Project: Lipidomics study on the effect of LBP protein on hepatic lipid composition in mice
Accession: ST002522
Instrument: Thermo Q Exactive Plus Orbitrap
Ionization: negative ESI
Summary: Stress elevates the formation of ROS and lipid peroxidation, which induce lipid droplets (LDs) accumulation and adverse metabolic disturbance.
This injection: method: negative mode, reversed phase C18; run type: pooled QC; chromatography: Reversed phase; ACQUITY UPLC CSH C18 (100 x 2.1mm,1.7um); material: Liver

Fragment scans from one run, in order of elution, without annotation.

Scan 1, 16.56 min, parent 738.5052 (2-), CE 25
    picco 145.293 int. 125
    picco 152.995 int. 161
    picco 190.219 int. 105
    picco 230.473 int. 115
    picco 255.233 int. 164
    picco 279.233 int. 999
    picco 280.237 int. 128
    picco 281.248 int. 340
    picco 301.223 int. 416
    picco 303.232 int. 612
    picco 307.265 int. 460
    picco 309.618 int. 112
    picco 474.788 int. 134
    picco 738.505 int. 361

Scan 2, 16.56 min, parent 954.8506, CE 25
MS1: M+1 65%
    picco 279.232 int. 999
    picco 301.230 int. 331
    picco 534.846 int. 303
    picco 614.960 int. 347
    picco 620.181 int. 378

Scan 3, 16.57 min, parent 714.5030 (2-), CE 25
    picco 78.672 int. 180
    picco 91.249 int. 200
    picco 94.662 int. 141
    picco 104.692 int. 145
    picco 113.901 int. 142
    picco 226.215 int. 144
    picco 238.817 int. 138
    picco 255.234 int. 839
    picco 279.232 int. 828
    picco 281.249 int. 999
    picco 282.252 int. 263
    picco 307.264 int. 224
    picco 714.502 int. 397
    picco 1345.556 int. 168

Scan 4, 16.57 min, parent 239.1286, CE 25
    picco 108.994 int. 180
    picco 195.138 int. 550
    picco 223.027 int. 999
    picco 239.128 int. 511

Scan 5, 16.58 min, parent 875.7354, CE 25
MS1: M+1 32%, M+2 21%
    picco 138.875 int. 330
    picco 285.952 int. 303
    picco 301.222 int. 999
    picco 512.209 int. 391
    picco 710.943 int. 379
    picco 718.876 int. 349

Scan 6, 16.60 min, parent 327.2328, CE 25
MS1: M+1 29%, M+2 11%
    picco 146.158 int. 213
    picco 281.249 int. 326
    picco 283.244 int. 999
    picco 287.181 int. 219
    picco 301.212 int. 381

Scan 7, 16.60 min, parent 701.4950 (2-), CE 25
    picco 152.995 int. 85
    picco 215.510 int. 63
    picco 228.122 int. 124
    picco 255.233 int. 560
    picco 281.248 int. 999
    picco 282.254 int. 81
    picco 301.209 int. 67
    picco 391.225 int. 225
    picco 392.224 int. 68
    picco 488.117 int. 69
    picco 496.457 int. 72
    picco 701.498 int. 113
    picco 1121.747 int. 113
    picco 1175.773 int. 81

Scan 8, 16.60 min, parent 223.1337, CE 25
    picco 125.056 int. 95
    picco 146.898 int. 413
    picco 161.885 int. 644
    picco 162.892 int. 999
    picco 179.107 int. 169
    picco 181.123 int. 175
    picco 190.888 int. 690
    picco 193.015 int. 280
    picco 208.037 int. 141
    picco 223.134 int. 879

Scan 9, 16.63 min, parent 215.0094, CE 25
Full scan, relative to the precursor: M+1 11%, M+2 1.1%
    picco 214.961 int. 6
    picco 214.970 int. 6
    picco 215.009 int. 999
    picco 215.048 int. 5
    picco 215.059 int. 8
    picco 215.128 int. 10

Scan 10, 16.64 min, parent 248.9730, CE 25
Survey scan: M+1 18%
    picco 112.985 int. 22
    picco 248.973 int. 999

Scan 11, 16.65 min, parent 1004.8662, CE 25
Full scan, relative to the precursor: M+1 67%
    picco 110.938 int. 77
    picco 283.242 int. 350
    picco 301.223 int. 331
    picco 327.233 int. 999
    picco 723.178 int. 66
    picco 803.116 int. 82
    picco 864.058 int. 70

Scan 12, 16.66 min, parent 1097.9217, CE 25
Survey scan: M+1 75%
    picco 78.958 int. 46
    picco 168.042 int. 119
    picco 255.233 int. 115
    picco 283.264 int. 194
    picco 301.210 int. 36
    picco 753.628 int. 376
    picco 781.659 int. 258
    picco 1037.901 int. 999

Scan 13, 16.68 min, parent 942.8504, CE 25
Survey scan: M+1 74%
    picco 108.077 int. 84
    picco 279.233 int. 999
    picco 281.249 int. 248
    picco 298.971 int. 80
    picco 301.204 int. 170
    picco 301.243 int. 130
    picco 351.163 int. 86
    picco 579.106 int. 76

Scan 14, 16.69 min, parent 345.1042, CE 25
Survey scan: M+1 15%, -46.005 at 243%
    picco 110.946 int. 268
    picco 111.925 int. 311
    picco 115.919 int. 354
    picco 158.939 int. 379
    picco 168.063 int. 345
    picco 202.928 int. 732
    picco 203.048 int. 318
    picco 239.041 int. 999
    picco 239.170 int. 295
    picco 299.100 int. 702

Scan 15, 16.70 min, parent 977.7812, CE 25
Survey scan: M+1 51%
    picco 106.116 int. 467
    picco 110.939 int. 378
    picco 226.048 int. 433
    picco 227.163 int. 974
    picco 247.909 int. 451
    picco 301.225 int. 999
    picco 520.921 int. 492

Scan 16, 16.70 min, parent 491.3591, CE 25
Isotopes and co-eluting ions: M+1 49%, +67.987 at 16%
    picco 98.975 int. 867
    picco 110.938 int. 997
    picco 144.899 int. 999
    picco 195.958 int. 967
    picco 346.953 int. 911

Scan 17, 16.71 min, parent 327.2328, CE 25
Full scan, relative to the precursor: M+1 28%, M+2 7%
    picco 75.008 int. 366
    picco 215.041 int. 274
    picco 283.243 int. 999
    picco 301.232 int. 766

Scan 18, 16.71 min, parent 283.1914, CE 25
    picco 102.019 int. 77
    picco 122.150 int. 92
    picco 215.009 int. 108
    picco 239.202 int. 105
    picco 256.241 int. 98
    picco 265.181 int. 154
    picco 283.195 int. 999

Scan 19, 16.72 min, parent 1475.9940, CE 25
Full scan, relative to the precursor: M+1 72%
    picco 78.958 int. 207
    picco 110.930 int. 200
    picco 125.143 int. 198
    picco 152.995 int. 469
    picco 278.841 int. 192
    picco 279.233 int. 999
    picco 298.905 int. 195
    picco 385.341 int. 201
    picco 415.224 int. 405
    picco 695.469 int. 260
    picco 971.082 int. 222
    picco 989.112 int. 208
    picco 1375.879 int. 211
    picco 1475.985 int. 500

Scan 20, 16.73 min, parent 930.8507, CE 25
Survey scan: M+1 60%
    picco 168.061 int. 21
    picco 202.235 int. 21
    picco 255.233 int. 999
    picco 279.233 int. 26
    picco 301.233 int. 28

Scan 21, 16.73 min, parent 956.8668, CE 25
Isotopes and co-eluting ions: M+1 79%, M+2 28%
    picco 124.155 int. 33
    picco 182.060 int. 32
    picco 228.135 int. 74
    picco 281.222 int. 21
    picco 281.249 int. 999
    picco 301.221 int. 53
    picco 328.371 int. 35
    picco 338.068 int. 33
    picco 399.256 int. 34

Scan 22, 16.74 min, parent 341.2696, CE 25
    picco 75.008 int. 999
    picco 89.023 int. 249
    picco 101.023 int. 182
    picco 113.023 int. 171
    picco 119.034 int. 214
    picco 179.055 int. 287
    picco 239.040 int. 216
    picco 248.083 int. 192
    picco 281.090 int. 275
    picco 283.265 int. 413
    picco 297.243 int. 501
    picco 297.291 int. 193
    picco 301.217 int. 249
    picco 341.271 int. 202

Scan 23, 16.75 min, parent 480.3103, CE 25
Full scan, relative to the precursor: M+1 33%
    picco 159.941 int. 314
    picco 250.082 int. 294
    picco 255.232 int. 365
    picco 283.266 int. 999
    picco 384.309 int. 318
    picco 443.733 int. 308
    picco 480.313 int. 674

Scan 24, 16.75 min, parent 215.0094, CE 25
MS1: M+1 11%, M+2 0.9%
    picco 214.961 int. 5
    picco 214.970 int. 6
    picco 215.009 int. 999
    picco 215.048 int. 5
    picco 215.059 int. 8
    picco 215.127 int. 11

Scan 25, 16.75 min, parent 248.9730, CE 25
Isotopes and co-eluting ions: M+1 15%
    picco 112.985 int. 39
    picco 248.973 int. 999

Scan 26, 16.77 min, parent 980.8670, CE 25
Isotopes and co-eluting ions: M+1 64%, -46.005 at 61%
    picco 86.113 int. 111
    picco 90.941 int. 85
    picco 144.906 int. 115
    picco 169.882 int. 110
    picco 175.866 int. 88
    picco 279.231 int. 124
    picco 283.270 int. 103
    picco 284.241 int. 90
    picco 303.233 int. 999

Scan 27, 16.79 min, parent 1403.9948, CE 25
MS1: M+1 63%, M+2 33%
    picco 78.958 int. 349
    picco 152.995 int. 372
    picco 217.903 int. 116
    picco 255.232 int. 999
    picco 258.194 int. 117
    picco 281.248 int. 580
    picco 301.216 int. 417
    picco 391.225 int. 459
    picco 409.237 int. 237
    picco 417.238 int. 125
    picco 568.138 int. 162
    picco 673.481 int. 530
    picco 1393.576 int. 133
    picco 1404.004 int. 633

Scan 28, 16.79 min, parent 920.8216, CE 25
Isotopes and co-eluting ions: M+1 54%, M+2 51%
    picco 301.203 int. 873
    picco 301.243 int. 742
    picco 742.610 int. 999
    picco 874.694 int. 573

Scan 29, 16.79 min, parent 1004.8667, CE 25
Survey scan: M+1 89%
    picco 327.232 int. 999
    picco 536.576 int. 283
    picco 625.967 int. 310
    picco 932.684 int. 283
    picco 961.587 int. 277

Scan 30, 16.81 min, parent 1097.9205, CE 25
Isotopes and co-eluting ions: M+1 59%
    picco 200.156 int. 127
    picco 205.948 int. 144
    picco 283.263 int. 284
    picco 703.143 int. 167
    picco 753.635 int. 373
    picco 781.650 int. 274
    picco 1037.900 int. 999

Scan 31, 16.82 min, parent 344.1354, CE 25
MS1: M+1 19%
    picco 80.854 int. 819
    picco 88.643 int. 850
    picco 126.225 int. 999
    picco 134.995 int. 907
    picco 214.135 int. 866
    picco 278.200 int. 909

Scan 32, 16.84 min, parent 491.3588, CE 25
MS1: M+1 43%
    picco 89.945 int. 343
    picco 229.934 int. 286
    picco 235.180 int. 295
    picco 301.208 int. 999
    picco 455.524 int. 284

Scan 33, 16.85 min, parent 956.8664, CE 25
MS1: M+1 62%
    picco 140.109 int. 56
    picco 165.013 int. 61
    picco 279.233 int. 999
    picco 281.249 int. 334
    picco 313.788 int. 61
    picco 567.044 int. 61

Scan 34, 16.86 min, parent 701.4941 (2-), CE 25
    picco 126.224 int. 247
    picco 129.115 int. 179
    picco 233.328 int. 188
    picco 245.882 int. 178
    picco 255.233 int. 711
    picco 281.248 int. 999
    picco 285.972 int. 188
    picco 301.210 int. 445
    picco 301.243 int. 228
    picco 391.225 int. 222
    picco 411.253 int. 188
    picco 667.222 int. 197
    picco 716.265 int. 218
    picco 1017.844 int. 213

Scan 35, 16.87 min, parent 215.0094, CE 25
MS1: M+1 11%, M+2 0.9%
    picco 154.947 int. 5
    picco 215.009 int. 999

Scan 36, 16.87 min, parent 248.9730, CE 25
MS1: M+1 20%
    picco 112.985 int. 19
    picco 248.973 int. 999

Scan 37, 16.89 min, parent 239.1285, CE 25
    picco 87.929 int. 68
    picco 110.934 int. 68
    picco 150.190 int. 67
    picco 151.112 int. 97
    picco 195.047 int. 72
    picco 195.102 int. 110
    picco 195.138 int. 250
    picco 196.994 int. 92
    picco 223.028 int. 999
    picco 239.128 int. 277

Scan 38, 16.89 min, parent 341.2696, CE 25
    picco 75.008 int. 999
    picco 110.935 int. 220
    picco 174.070 int. 203
    picco 205.909 int. 209
    picco 239.040 int. 231
    picco 283.264 int. 450
    picco 297.243 int. 570
    picco 302.159 int. 206
    picco 341.272 int. 235

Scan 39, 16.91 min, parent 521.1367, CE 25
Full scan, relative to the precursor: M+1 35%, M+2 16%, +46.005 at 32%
    picco 110.934 int. 500
    picco 301.202 int. 740
    picco 301.242 int. 617
    picco 437.044 int. 465
    picco 461.078 int. 668
    picco 477.030 int. 383
    picco 479.091 int. 999

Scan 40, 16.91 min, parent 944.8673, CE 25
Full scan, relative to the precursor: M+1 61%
    picco 79.982 int. 291
    picco 105.919 int. 315
    picco 269.249 int. 467
    picco 281.250 int. 999
    picco 576.858 int. 354
    picco 583.883 int. 411

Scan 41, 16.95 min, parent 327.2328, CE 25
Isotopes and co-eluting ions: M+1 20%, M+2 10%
    picco 75.007 int. 345
    picco 97.942 int. 206
    picco 115.898 int. 180
    picco 119.967 int. 230
    picco 242.067 int. 204
    picco 281.248 int. 250
    picco 283.244 int. 999
    picco 301.217 int. 733

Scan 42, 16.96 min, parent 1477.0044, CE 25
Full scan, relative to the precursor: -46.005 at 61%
    picco 78.958 int. 220
    picco 152.995 int. 449
    picco 279.233 int. 999
    picco 301.236 int. 791
    picco 546.638 int. 227
    picco 723.492 int. 391
    picco 1283.074 int. 184

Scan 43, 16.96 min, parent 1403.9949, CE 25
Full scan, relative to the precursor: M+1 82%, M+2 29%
    picco 152.994 int. 343
    picco 156.042 int. 199
    picco 255.232 int. 999
    picco 281.247 int. 592
    picco 301.223 int. 823
    picco 391.227 int. 519
    picco 673.480 int. 656
    picco 1032.139 int. 236
    picco 1403.986 int. 589

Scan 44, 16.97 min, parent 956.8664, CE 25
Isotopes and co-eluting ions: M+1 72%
    picco 75.924 int. 250
    picco 96.870 int. 254
    picco 198.811 int. 225
    picco 228.119 int. 302
    picco 228.139 int. 409
    picco 279.233 int. 999
    picco 281.248 int. 817
    picco 301.226 int. 299
    picco 319.942 int. 264

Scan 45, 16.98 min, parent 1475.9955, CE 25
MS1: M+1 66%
    picco 78.958 int. 335
    picco 152.995 int. 345
    picco 276.317 int. 171
    picco 279.233 int. 999
    picco 301.231 int. 904
    picco 371.118 int. 172
    picco 415.225 int. 341
    picco 433.236 int. 207
    picco 551.322 int. 166
    picco 565.424 int. 182
    picco 600.057 int. 171
    picco 651.062 int. 228
    picco 872.543 int. 182
    picco 1475.982 int. 450

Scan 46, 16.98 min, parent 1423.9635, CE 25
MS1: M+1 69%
    picco 152.995 int. 408
    picco 180.098 int. 320
    picco 253.216 int. 387
    picco 279.232 int. 999
    picco 282.961 int. 339
    picco 301.213 int. 946
    picco 365.699 int. 381
    picco 777.646 int. 353
    picco 1423.948 int. 661

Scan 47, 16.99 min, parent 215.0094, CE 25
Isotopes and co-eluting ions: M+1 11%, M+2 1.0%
    picco 214.960 int. 6
    picco 215.009 int. 999
    picco 215.048 int. 6
    picco 215.058 int. 8
    picco 215.127 int. 10

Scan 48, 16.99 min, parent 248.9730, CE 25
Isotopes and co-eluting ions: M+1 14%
    picco 112.985 int. 42
    picco 248.973 int. 999

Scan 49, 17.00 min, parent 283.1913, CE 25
    picco 215.010 int. 110
    picco 221.190 int. 92
    picco 239.202 int. 122
    picco 265.181 int. 215
    picco 283.194 int. 999

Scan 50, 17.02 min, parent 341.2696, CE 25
    picco 75.008 int. 999
    picco 89.023 int. 254
    picco 138.035 int. 188
    picco 193.210 int. 212
    picco 228.818 int. 310
    picco 239.042 int. 556
    picco 281.088 int. 636
    picco 283.264 int. 384
    picco 297.243 int. 562
    picco 301.220 int. 310
    picco 313.238 int. 222
    picco 321.684 int. 199
    picco 341.272 int. 519

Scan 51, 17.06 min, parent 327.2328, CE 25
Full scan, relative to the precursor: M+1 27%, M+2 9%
    picco 75.008 int. 275
    picco 87.915 int. 213
    picco 189.189 int. 270
    picco 229.196 int. 357
    picco 283.242 int. 999
    picco 301.238 int. 390

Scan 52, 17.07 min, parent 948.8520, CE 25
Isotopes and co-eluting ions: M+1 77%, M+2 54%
    picco 110.927 int. 745
    picco 255.234 int. 766
    picco 301.229 int. 999
    picco 406.913 int. 593
    picco 497.935 int. 649
    picco 537.368 int. 699
    picco 648.080 int. 788
    picco 875.368 int. 697

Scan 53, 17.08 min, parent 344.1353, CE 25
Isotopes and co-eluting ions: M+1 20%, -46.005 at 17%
    picco 110.932 int. 854
    picco 210.054 int. 803
    picco 250.053 int. 830
    picco 253.192 int. 999

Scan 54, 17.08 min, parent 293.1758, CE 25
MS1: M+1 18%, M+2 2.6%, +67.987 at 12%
    picco 92.938 int. 20
    picco 192.115 int. 33
    picco 193.159 int. 362
    picco 208.064 int. 44
    picco 220.147 int. 215
    picco 221.154 int. 789
    picco 236.077 int. 33
    picco 236.105 int. 999
    picco 249.186 int. 252
    picco 293.177 int. 808

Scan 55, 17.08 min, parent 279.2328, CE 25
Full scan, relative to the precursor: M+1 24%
    picco 235.072 int. 22
    picco 279.233 int. 999

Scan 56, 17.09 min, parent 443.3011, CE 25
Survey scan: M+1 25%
    picco 110.932 int. 223
    picco 113.023 int. 705
    picco 301.216 int. 999
    picco 346.094 int. 163

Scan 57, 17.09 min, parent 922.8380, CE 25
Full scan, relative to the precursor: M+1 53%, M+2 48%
    picco 155.792 int. 233
    picco 228.600 int. 192
    picco 301.213 int. 999
    picco 411.395 int. 210

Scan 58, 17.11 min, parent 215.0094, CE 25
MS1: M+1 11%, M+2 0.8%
    picco 214.960 int. 8
    picco 215.009 int. 999
    picco 215.127 int. 12

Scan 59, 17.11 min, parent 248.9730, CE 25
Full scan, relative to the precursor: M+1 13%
    picco 112.985 int. 53
    picco 248.973 int. 999

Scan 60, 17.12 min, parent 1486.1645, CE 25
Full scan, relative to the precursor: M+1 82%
    picco 233.122 int. 350
    picco 301.224 int. 411
    picco 1324.075 int. 403
    picco 1486.162 int. 999
